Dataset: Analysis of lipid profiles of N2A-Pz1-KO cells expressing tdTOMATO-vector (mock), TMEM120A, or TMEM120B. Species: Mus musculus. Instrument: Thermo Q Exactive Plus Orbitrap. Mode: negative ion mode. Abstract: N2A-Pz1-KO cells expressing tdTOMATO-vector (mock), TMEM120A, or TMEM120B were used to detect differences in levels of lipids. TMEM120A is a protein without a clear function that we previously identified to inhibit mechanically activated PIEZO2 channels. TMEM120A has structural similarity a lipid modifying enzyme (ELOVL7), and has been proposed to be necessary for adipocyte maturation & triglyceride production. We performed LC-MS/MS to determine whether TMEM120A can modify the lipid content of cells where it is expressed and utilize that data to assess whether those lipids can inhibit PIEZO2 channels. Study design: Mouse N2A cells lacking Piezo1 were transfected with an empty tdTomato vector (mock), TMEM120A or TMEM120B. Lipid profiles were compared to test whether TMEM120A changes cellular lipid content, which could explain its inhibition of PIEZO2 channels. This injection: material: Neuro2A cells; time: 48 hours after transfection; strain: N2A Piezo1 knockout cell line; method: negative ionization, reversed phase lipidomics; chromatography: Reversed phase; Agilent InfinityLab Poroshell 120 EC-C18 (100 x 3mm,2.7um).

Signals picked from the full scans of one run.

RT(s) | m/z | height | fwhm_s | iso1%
584 | 1246.656 | 6.8e4 | 5 | -
584 | 267.160 | 5.7e4 | 6 | -
585 | 227.054 | 3.8e5 | 50 | -
585 | 1081.649 | 3.6e5 | 14 | -
585 | 563.272 | 2.3e5 | 12 | 26
585 | 522.300 | 2.1e5 | 8 | -
585 | 1003.580 | 1.9e5 | 10 | 64
585 | 478.626 | 1.8e5 | 8 | 25
585 | 576.271 | 1.3e5 | 13 | -
585 | 479.312 | 1.1e5 | 21 | -
585 | 1164.654 | 9.8e4 | 8 | -
585 | 1500.925 | 8.3e4 | 10 | 64
585 | 916.570 | 7.7e4 | 7 | -
585 | 1049.659 | 7.6e4 | 8 | 55
585 | 641.522 | 7.4e4 | 4 | -
585 | 537.319 | 3.4e5 | 12 | 30
585 | 226.058 | 2.3e5 | 42 | -
585 | 541.289 | 1.3e5 | 8 | -
585 | 293.179 | 1.2e5 | 27 | -
585 | 239.129 | 1.1e5 | 10 | -
585 | 1143.586 | 9.6e4 | 12 | 63
585 | 1478.944 | 9.0e4 | 8 | 118
585 | 1085.583 | 6.9e4 | 5 | 75
585 | 964.643 | 6.4e4 | 11 | -
586 | 227.129 | 4.3e5 | 11 | 18
586 | 227.202 | 3.5e5 | 8 | -
586 | 1007.614 | 1.7e5 | 15 | 68
586 | 725.307 | 1.2e5 | 17 | -
586 | 566.308 | 1.1e5 | 10 | -
586 | 506.288 | 1.0e5 | 12 | -
586 | 1458.880 | 8.9e4 | 3 | -
586 | 636.283 | 8.5e4 | 25 | -
586 | 482.254 | 8.0e4 | 21 | -
586 | 1029.595 | 7.7e4 | 5 | -
586 | 1437.903 | 7.3e4 | 6 | -
586 | 619.290 | 6.2e4 | 10 | -
587 | 1061.582 | 2.2e5 | 13 | 49
587 | 477.960 | 1.6e5 | 16 | -
587 | 479.279 | 1.4e5 | 8 | -
587 | 698.426 | 1.2e5 | 10 | -
587 | 432.246 | 1.0e5 | 10 | -
587 | 722.426 | 8.3e4 | 6 | -
587 | 233.045 | 8.0e4 | 35 | -
587 | 753.478 | 6.4e4 | 12 | -
587 | 311.259 | 6.1e4 | 20 | -
587 | 478.179 | 5.8e4 | 8 | -
587 | 1031.613 | 5.7e4 | 12 | -
588 | 630.378 | 4.2e5 | 11 | 32
588 | 281.249 | 2.3e5 | 17 | -
588 | 433.242 | 2.2e5 | 11 | 21
588 | 622.313 | 1.6e5 | 13 | -
588 | 536.252 | 1.4e5 | 17 | -
588 | 477.966 | 1.2e5 | 6 | -
588 | 818.310 | 1.1e5 | 9 | -
588 | 451.283 | 8.2e4 | 7 | -
588 | 567.340 | 7.2e4 | 14 | -
588 | 665.354 | 5.8e4 | 16 | -
589 | 724.304 | 3.0e5 | 19 | -
589 | 484.331 | 8.6e4 | 12 | -
589 | 389.235 | 7.8e4 | 8 | -
589 | 710.288 | 6.3e4 | 23 | -
589 | 748.305 | 5.7e4 | 21 | -
590 | 1041.652 | 1.5e5 | 8 | -
590 | 1061.717 | 1.2e5 | 8 | 72
590 | 1123.656 | 8.4e4 | 8 | 54
590 | 983.650 | 8.1e4 | 8 | 92
590 | 255.160 | 6.6e4 | 19 | -
590 | 510.320 | 3.1e5 | 13 | 34
590 | 466.330 | 2.5e5 | 11 | -
590 | 526.351 | 2.4e5 | 11 | 30
590 | 752.475 | 9.4e4 | 17 | -
590 | 1021.723 | 7.0e4 | 8 | 52
591 | 568.362 | 4.8e5 | 12 | 31
591 | 271.228 | 3.9e5 | 12 | 20
591 | 647.558 | 1.3e5 | 14 | 62
591 | 705.378 | 9.2e4 | 12 | -
591 | 516.322 | 7.8e4 | 12 | -
592 | 227.054 | 3.2e5 | 8 | -
592 | 712.442 | 2.5e5 | 13 | -
592 | 806.308 | 1.3e5 | 12 | 34
592 | 602.382 | 9.1e4 | 10 | 40
592 | 1033.687 | 9.0e4 | 8 | 57
592 | 1042.656 | 7.1e4 | 8 | -
592 | 540.345 | 7.1e4 | 11 | -
592 | 233.045 | 6.6e4 | 8 | -
593 | 466.320 | 1.2e5 | 9 | -
593 | 576.331 | 1.2e5 | 19 | 35
593 | 596.356 | 6.8e4 | 10 | -
593 | 327.254 | 6.2e4 | 25 | -
593 | 1009.666 | 6.2e4 | 9 | -
593 | 451.343 | 5.8e4 | 13 | -
593 | 467.334 | 5.7e4 | 8 | -
594 | 217.003 | 4.4e5 | 34 | -
594 | 436.283 | 3.6e5 | 12 | -
594 | 704.374 | 2.3e5 | 13 | -
594 | 777.422 | 1.3e5 | 11 | -
594 | 388.278 | 8.4e4 | 14 | -
594 | 223.028 | 7.8e4 | 7 | -
595 | 211.134 | 4.9e5 | 5 | -
595 | 239.060 | 1.3e5 | 11 | -
595 | 616.410 | 1.1e5 | 12 | -
595 | 713.445 | 8.7e4 | 14 | -
595 | 382.296 | 7.6e4 | 11 | -
595 | 313.078 | 6.2e4 | 13 | -
595 | 610.313 | 3.7e5 | 13 | 34
595 | 421.317 | 1.5e5 | 11 | 38
595 | 983.615 | 1.5e5 | 9 | 37
595 | 786.379 | 9.5e4 | 13 | -
595 | 464.286 | 6.3e4 | 13 | -
595 | 540.389 | 6.1e4 | 8 | -
596 | 774.321 | 5.7e4 | 12 | -
597 | 227.202 | 5.2e5 | 11 | -
597 | 309.244 | 3.6e5 | 19 | 22
597 | 387.275 | 2.9e5 | 16 | -
597 | 399.323 | 6.7e4 | 11 | -
597 | 365.166 | 6.6e4 | 9 | -
598 | 512.335 | 2.5e5 | 12 | 31
598 | 520.302 | 1.8e5 | 11 | 35
598 | 466.294 | 1.3e5 | 11 | -
598 | 692.317 | 1.1e5 | 13 | -
598 | 985.667 | 8.2e4 | 9 | 60
598 | 688.383 | 8.2e4 | 19 | 52
598 | 432.370 | 7.9e4 | 11 | -
598 | 602.305 | 6.0e4 | 13 | -
599 | 217.035 | 5.0e5 | 3 | -
599 | 239.202 | 3.7e5 | 7 | -
599 | 463.283 | 2.2e5 | 17 | -
599 | 306.135 | 6.3e4 | 10 | -
600 | 696.410 | 2.1e5 | 13 | 38
601 | 516.309 | 3.4e5 | 19 | 29
601 | 220.028 | 2.4e5 | 4 | -
601 | 349.242 | 1.3e5 | 11 | 22
601 | 650.440 | 7.0e4 | 11 | -
602 | 594.378 | 3.7e5 | 13 | -
602 | 648.386 | 3.0e5 | 13 | 37
602 | 730.390 | 1.5e5 | 13 | 36
602 | 492.346 | 7.0e4 | 10 | -
603 | 552.367 | 7.9e4 | 14 | -
604 | 640.420 | 4.0e5 | 12 | 39
606 | 595.381 | 1.2e5 | 15 | 26
606 | 785.449 | 7.8e4 | 12 | -
607 | 771.433 | 2.6e5 | 10 | 43
607 | 668.316 | 2.4e5 | 20 | 42
607 | 462.300 | 8.5e4 | 9 | -
607 | 375.275 | 6.0e4 | 12 | -
608 | 750.322 | 1.4e5 | 17 | 36
608 | 825.480 | 8.3e4 | 14 | 47
609 | 551.032 | 7.5e4 | 32 | -
610 | 464.331 | 8.3e4 | 15 | -
610 | 455.014 | 7.3e4 | 29 | -
610 | 580.326 | 6.3e4 | 8 | -
610 | 832.324 | 6.2e4 | 12 | -
611 | 698.288 | 4.9e5 | 13 | 34
611 | 469.029 | 2.0e5 | 65 | 16
611 | 681.298 | 9.3e4 | 13 | 39
611 | 381.205 | 6.6e4 | 12 | -
611 | 710.426 | 6.6e4 | 13 | 46
611 | 655.421 | 6.4e4 | 12 | 63
611 | 758.334 | 6.0e4 | 8 | -
612 | 492.310 | 5.1e5 | 23 | 30
612 | 671.267 | 2.3e5 | 11 | 36
612 | 358.296 | 1.8e5 | 12 | 24
612 | 461.291 | 1.4e5 | 11 | -
612 | 594.341 | 1.1e5 | 11 | 33
612 | 381.338 | 9.2e4 | 14 | 24
612 | 341.270 | 8.7e4 | 15 | -
612 | 467.338 | 6.0e4 | 12 | -
612 | 627.352 | 9.1e4 | 9 | 33
612 | 741.476 | 8.3e4 | 23 | -
613 | 757.330 | 1.2e5 | 12 | -
613 | 738.457 | 1.2e5 | 17 | 41
613 | 447.333 | 6.7e4 | 14 | -
614 | 423.288 | 2.2e5 | 17 | 25
614 | 413.291 | 2.2e5 | 13 | 30
614 | 799.464 | 1.3e5 | 12 | -
614 | 673.266 | 6.9e4 | 13 | -
615 | 437.291 | 5.6e5 | 12 | 22
615 | 215.129 | 6.2e4 | 10 | -
616 | 323.220 | 1.2e5 | 10 | -
616 | 345.226 | 1.2e5 | 13 | 22
616 | 344.230 | 6.9e4 | 12 | -
616 | 485.396 | 5.7e4 | 9 | -
617 | 554.326 | 4.1e5 | 19 | 38
617 | 240.205 | 2.2e5 | 16 | -
617 | 347.242 | 1.9e5 | 10 | 19
617 | 554.383 | 1.8e5 | 10 | 33
617 | 552.330 | 1.8e5 | 14 | 37
617 | 698.463 | 7.8e4 | 9 | 34
617 | 313.275 | 7.1e4 | 11 | -
617 | 596.357 | 6.9e4 | 19 | -
617 | 321.205 | 6.1e4 | 18 | -
617 | 202.038 | 5.7e4 | 23 | -
617 | 217.035 | 5.8e5 | 8 | -
617 | 508.341 | 1.9e5 | 11 | -
617 | 389.270 | 1.7e5 | 21 | -
617 | 1105.746 | 1.4e5 | 8 | 51
617 | 305.049 | 1.4e5 | 68 | -
617 | 585.352 | 1.1e5 | 8 | 30
617 | 346.245 | 9.3e4 | 11 | -
617 | 206.007 | 9.0e4 | 62 | -
